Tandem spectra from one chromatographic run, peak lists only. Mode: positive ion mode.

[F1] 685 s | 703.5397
87.0453 : 11; 89.0609 : 100; 90.0643 : 11; 117.0928 : 6; 133.0880 : 85; 134.0914 : 15; 177.1153 : 8; 191.1310 : 6; 503.3163 : 8; 504.3194 : 10

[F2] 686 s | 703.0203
87.0452 : 12; 89.0608 : 100; 90.0643 : 5; 117.0926 : 7; 133.0879 : 99; 134.0913 : 8; 177.1150 : 8; 191.1309 : 8; 233.1787 : 5; 503.3155 : 11

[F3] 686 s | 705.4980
81.0710 : 5; 87.0454 : 9; 89.0610 : 84; 90.0644 : 6; 95.0868 : 8; 133.0880 : 100; 134.0914 : 10; 191.1311 : 12; 347.2104 : 4; 564.5184 : 60

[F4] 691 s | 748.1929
87.0453 : 25; 89.0609 : 100; 90.0643 : 8; 102.0690 : 10; 117.0927 : 12; 133.0880 : 71; 155.1016 : 8; 177.1152 : 33; 199.1287 : 12; 221.1422 : 18

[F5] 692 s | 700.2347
223.0639 : 28; 285.0100 : 45; 286.0106 : 27; 299.0620 : 45; 300.0628 : 32; 355.0699 : 92; 356.0705 : 100; 359.0284 : 32; 360.0287 : 32; 372.1022 : 30

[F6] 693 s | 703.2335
89.0611 : 100; 133.0882 : 66; 285.0157 : 32; 299.0690 : 30; 300.0692 : 33; 301.0661 : 33; 355.0771 : 52; 356.0779 : 81; 357.0756 : 92; 358.0758 : 67

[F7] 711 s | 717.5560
87.0453 : 13; 89.0609 : 100; 90.0643 : 12; 103.0768 : 13; 117.0927 : 8; 133.0880 : 60; 134.0914 : 12; 177.1152 : 13; 503.3159 : 12; 504.3193 : 18

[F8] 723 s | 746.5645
87.0453 : 14; 89.0610 : 100; 117.0929 : 3; 131.0725 : 4; 133.0881 : 61; 177.1153 : 12; 221.1424 : 4; 291.2014 : 8; 547.3436 : 20

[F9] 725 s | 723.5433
87.0458 : 26; 89.0615 : 10; 97.0669 : 17; 99.0825 : 15; 115.0779 : 50; 117.0831 : 13; 117.0936 : 100; 175.1371 : 49; 233.1808 : 34; 291.2245 : 10

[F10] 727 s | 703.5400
89.0615 : 100; 133.0888 : 61; 223.0690 : 19; 285.0172 : 19; 299.0696 : 17; 355.0786 : 36; 356.0795 : 38; 359.0377 : 17; 360.0382 : 17; 504.3226 : 19

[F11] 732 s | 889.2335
149.0445 : 38; 221.0843 : 44; 225.0427 : 31; 239.0948 : 37; 285.0100 : 37; 299.0619 : 54; 341.0182 : 32; 355.0697 : 85; 359.0282 : 100; 429.0889 : 55

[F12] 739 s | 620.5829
87.0438 : 4; 89.0594 : 72; 115.0751 : 6; 117.0909 : 4; 133.0857 : 50; 151.0965 : 4; 157.1222 : 5; 177.1123 : 7; 195.1227 : 6; 239.1492 : 100

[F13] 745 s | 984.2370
149.0451 : 94; 299.0636 : 81; 344.9775 : 41; 355.0707 : 100; 359.0301 : 71; 415.0388 : 56; 418.9973 : 60; 475.0050 : 65; 563.0759 : 41; 748.4875 : 65

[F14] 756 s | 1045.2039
149.0461 : 100; 167.0570 : 40; 221.0865 : 67; 239.0973 : 48; 419.0019 : 31; 594.9452 : 32; 595.9454 : 41; 729.9311 : 73; 743.9829 : 54; 818.0046 : 52

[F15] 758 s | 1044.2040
149.0452 : 100; 221.0853 : 85; 239.0960 : 69; 460.9545 : 50; 534.9723 : 57; 594.9402 : 76; 654.9068 : 48; 728.9259 : 84; 742.9775 : 76; 816.9984 : 54

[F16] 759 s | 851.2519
149.0450 : 42; 221.0849 : 23; 225.0434 : 20; 281.0517 : 21; 285.0106 : 37; 299.0624 : 54; 355.0701 : 100; 359.0285 : 49; 371.1024 : 35; 429.0897 : 26

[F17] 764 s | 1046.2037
149.0448 : 100; 167.0555 : 39; 221.0846 : 65; 225.0432 : 29; 239.0952 : 57; 299.0625 : 26; 596.9356 : 33; 730.9191 : 62; 744.9716 : 43; 818.9901 : 53

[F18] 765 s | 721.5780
347.2994 : 5; 397.1935 : 3; 397.2196 : 4; 397.2829 : 100

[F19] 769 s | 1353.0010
157.1225 : 100; 175.1330 : 10; 215.1648 : 9; 221.0848 : 6; 233.1753 : 10; 583.2848 : 5; 587.5519 : 22; 588.5546 : 17; 659.6135 : 5; 1353.0006 : 34

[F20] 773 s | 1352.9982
157.1224 : 100; 175.1323 : 9; 215.1647 : 12; 233.1753 : 10; 560.5123 : 6; 561.5290 : 5; 587.5517 : 29; 588.5531 : 13; 866.3674 : 5; 1352.9939 : 33

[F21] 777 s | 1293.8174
187.0706 : 61; 275.1236 : 22; 297.1058 : 30; 299.1214 : 21; 353.1677 : 44; 441.2208 : 52; 583.3201 : 96; 725.4182 : 86; 867.5170 : 100; 1009.6152 : 72

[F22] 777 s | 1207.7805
187.0707 : 82; 189.0862 : 52; 353.1678 : 81; 497.2828 : 46; 639.3818 : 54; 640.3853 : 53; 781.4802 : 47; 782.4839 : 71; 923.5793 : 32; 924.5822 : 100

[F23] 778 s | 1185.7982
125.1424 : 4; 136.0583 : 5; 187.0702 : 43; 189.0858 : 93; 229.8120 : 7; 293.7114 : 6; 331.1857 : 100; 451.3037 : 9; 473.2852 : 70; 1003.0684 : 6

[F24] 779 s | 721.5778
87.0453 : 5; 89.0609 : 43; 133.0880 : 29; 177.1153 : 5; 327.2072 : 28; 347.2993 : 4; 397.2826 : 96; 398.2221 : 4; 398.2862 : 100; 415.2303 : 8

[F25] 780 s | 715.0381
87.0451 : 16; 97.0660 : 19; 99.0818 : 46; 101.0975 : 16; 115.0770 : 84; 117.0926 : 55; 157.1247 : 100; 158.1283 : 12; 175.1357 : 25; 233.1789 : 32

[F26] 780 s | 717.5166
87.0453 : 12; 89.0609 : 100; 90.0643 : 13; 133.0880 : 62; 134.0913 : 11; 157.1248 : 12; 177.1152 : 12; 503.3156 : 12; 504.3193 : 17; 576.5180 : 13

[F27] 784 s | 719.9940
87.0448 : 19; 89.0609 : 100; 95.0865 : 19; 100.0777 : 12; 109.1029 : 17; 133.0879 : 47; 563.5113 : 22; 578.5337 : 75; 579.5367 : 17; 698.9761 : 17

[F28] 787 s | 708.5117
383.1485 : 10; 439.2119 : 36; 495.1890 : 3; 495.2749 : 100; 551.3392 : 55; 607.4030 : 43; 663.4663 : 35

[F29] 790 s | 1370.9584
383.1410 : 6; 439.2033 : 22; 495.2655 : 93; 551.3281 : 65; 607.3910 : 66; 663.4532 : 100; 708.5114 : 18

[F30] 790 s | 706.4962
81.0714 : 6; 115.0778 : 8; 157.1258 : 11; 383.1505 : 10; 439.2147 : 35; 495.2780 : 100; 551.3415 : 61; 565.5234 : 39; 607.4064 : 44; 663.4699 : 31

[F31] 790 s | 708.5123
383.1489 : 9; 439.2126 : 35; 495.1891 : 4; 495.2756 : 100; 551.3397 : 63; 607.4037 : 52; 663.4672 : 43

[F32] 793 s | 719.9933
87.0450 : 24; 89.0609 : 100; 90.0640 : 21; 95.0866 : 23; 133.0883 : 55; 563.5116 : 19; 578.5333 : 79; 579.5402 : 29; 698.4843 : 30; 698.9807 : 64

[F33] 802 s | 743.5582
87.0453 : 16; 97.0662 : 24; 99.0819 : 52; 101.0976 : 17; 115.0771 : 82; 117.0928 : 48; 157.1249 : 100; 175.1360 : 24; 195.0063 : 34; 233.1792 : 30

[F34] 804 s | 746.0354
87.0453 : 15; 89.0609 : 100; 99.0819 : 12; 115.0771 : 14; 125.0980 : 9; 133.0880 : 65; 157.1248 : 19; 177.1153 : 15; 547.3433 : 23; 604.5495 : 18

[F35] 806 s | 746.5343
87.0455 : 12; 89.0611 : 100; 99.0821 : 6; 115.0773 : 7; 133.0883 : 65; 157.1252 : 11; 177.1156 : 14; 221.1428 : 4; 547.3445 : 23; 605.5549 : 5

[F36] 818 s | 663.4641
89.0602 : 4; 117.0916 : 2; 133.0868 : 2; 327.0803 : 3; 383.1458 : 11; 439.2088 : 27; 495.2712 : 57; 551.3350 : 27; 607.3983 : 15; 663.4719 : 100

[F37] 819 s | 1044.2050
149.0460 : 100; 221.0865 : 72; 239.0974 : 46; 460.9565 : 41; 534.9753 : 46; 594.9435 : 56; 654.9109 : 39; 728.9305 : 85; 742.9827 : 54; 817.0015 : 59

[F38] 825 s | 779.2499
287.0076 : 41; 300.0626 : 33; 301.0596 : 54; 302.0602 : 33; 356.0703 : 55; 357.0679 : 100; 358.0680 : 91; 359.0666 : 44; 361.0262 : 49; 362.0264 : 40

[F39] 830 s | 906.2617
149.0453 : 48; 221.0854 : 53; 239.0962 : 46; 299.0634 : 66; 355.0716 : 100; 356.0724 : 58; 359.0302 : 74; 360.0312 : 46; 429.0918 : 66; 430.0923 : 56

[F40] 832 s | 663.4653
89.0603 : 3; 133.0870 : 3; 327.0818 : 4; 383.1454 : 11; 439.2087 : 23; 495.2710 : 48; 551.3350 : 20; 607.3974 : 12; 663.4718 : 100

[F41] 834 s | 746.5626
87.0453 : 13; 89.0609 : 100; 131.0723 : 4; 133.0880 : 61; 177.1153 : 14; 221.1423 : 4; 547.3432 : 21; 605.5539 : 5

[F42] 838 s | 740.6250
87.0454 : 17; 89.0610 : 100; 95.0869 : 14; 101.0613 : 13; 133.0882 : 80; 151.1507 : 13; 177.1154 : 13; 221.1426 : 12; 239.1535 : 27; 611.4853 : 14

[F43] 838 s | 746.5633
87.0454 : 13; 89.0611 : 100; 131.0727 : 3; 133.0882 : 66; 177.1154 : 14; 221.1425 : 4; 547.3442 : 22; 605.5547 : 4

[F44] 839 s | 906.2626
149.0448 : 35; 221.0845 : 49; 225.0430 : 31; 239.0950 : 37; 285.0099 : 30; 299.0621 : 54; 341.0178 : 28; 355.0697 : 100; 359.0281 : 74; 429.0887 : 75

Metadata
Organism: Escherichia coli
Acquired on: Orbitrap ID-X
Preparation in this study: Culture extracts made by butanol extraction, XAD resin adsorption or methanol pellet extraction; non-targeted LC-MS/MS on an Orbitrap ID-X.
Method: Orbitrap ID-X LC-MS/MS
Extract: XAD resin
Title: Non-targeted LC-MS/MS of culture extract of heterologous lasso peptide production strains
